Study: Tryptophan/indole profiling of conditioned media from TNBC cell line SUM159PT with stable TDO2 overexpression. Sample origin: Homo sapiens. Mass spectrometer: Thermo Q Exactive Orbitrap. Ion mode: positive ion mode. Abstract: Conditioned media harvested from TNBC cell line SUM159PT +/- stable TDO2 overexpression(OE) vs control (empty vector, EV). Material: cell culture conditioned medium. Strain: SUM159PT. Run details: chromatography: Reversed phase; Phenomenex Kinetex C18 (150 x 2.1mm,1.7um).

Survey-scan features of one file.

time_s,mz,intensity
3,113.967,1.8e4
3,130.522,1.6e4
3,126.990,1.6e4
4,154.997,2.5e4
4,365.883,1.9e4
4,143.981,1.5e4
4,104.008,1.4e4
4,75.063,1.3e4
4,111.039,5.8e5
4,139.050,1.1e5
4,112.520,2.4e4
4,324.216,2.2e4
4,130.097,1.7e4
4,185.984,1.6e4
4,130.977,1.5e4
4,217.104,1.4e4
4,193.122,1.4e4
4,141.066,1.2e4
5,141.102,1.7e4
5,159.102,1.4e4
5,205.086,1.5e4
5,110.025,1.3e4
6,112.520,2.6e4
7,113.007,1.4e4
8,192.062,1.3e4
8,122.547,5.8e5
8,135.970,2.0e4
8,103.095,1.9e4
8,164.001,1.6e4
8,223.169,1.4e4
8,95.545,1.3e4
8,80.948,1.2e4
9,215.979,1.7e4
9,124.059,1.2e4
9,145.097,1.4e4
9,135.992,1.3e4
10,97.028,1.7e4
10,107.517,1.5e4
10,170.977,1.3e4
10,100.932,1.3e4
11,166.991,1.5e4
11,303.058,1.2e4
11,122.547,5.4e5
11,110.522,3.4e5
11,94.546,8.5e4
11,113.960,2.1e4
11,128.082,1.6e4
11,123.049,5.1e4
11,142.967,1.2e4
12,139.050,9.3e4
12,154.997,2.2e4
12,149.966,2.0e4
12,120.981,1.7e4
12,156.042,1.6e4
12,242.982,1.6e4
12,252.174,1.4e4
12,126.990,1.3e4
13,125.003,1.4e4
13,132.976,1.3e4
13,139.976,1.1e4
13,81.053,1.4e4
13,204.025,1.9e4
13,250.147,1.7e4
13,365.883,1.6e4
15,122.060,1.8e4
15,164.920,1.1e4
15,137.046,9.3e3
16,80.948,1.5e4
16,112.520,1.7e4
16,269.211,1.6e4
16,137.060,1.3e4
16,139.050,9.2e4
16,145.097,1.6e4
16,118.035,1.4e4
16,130.977,1.3e4
16,193.122,1.2e4
17,101.096,1.4e4
17,107.517,1.4e4
17,107.085,1.1e4
18,139.086,1.1e4
18,90.529,1.6e4
18,121.101,1.1e4
19,122.547,4.6e5
19,110.522,3.1e5
19,157.086,2.2e4
19,93.021,1.7e4
19,113.968,1.5e4
19,124.059,1.4e4
19,223.169,1.3e4
19,166.981,1.6e4
19,143.034,1.1e4
20,183.985,1.8e4
20,187.133,1.7e4
20,212.003,1.6e4
20,127.972,1.5e4
20,132.975,1.4e4
20,89.008,1.4e4
20,149.060,1.3e4
20,139.976,1.2e4
20,130.017,1.2e4
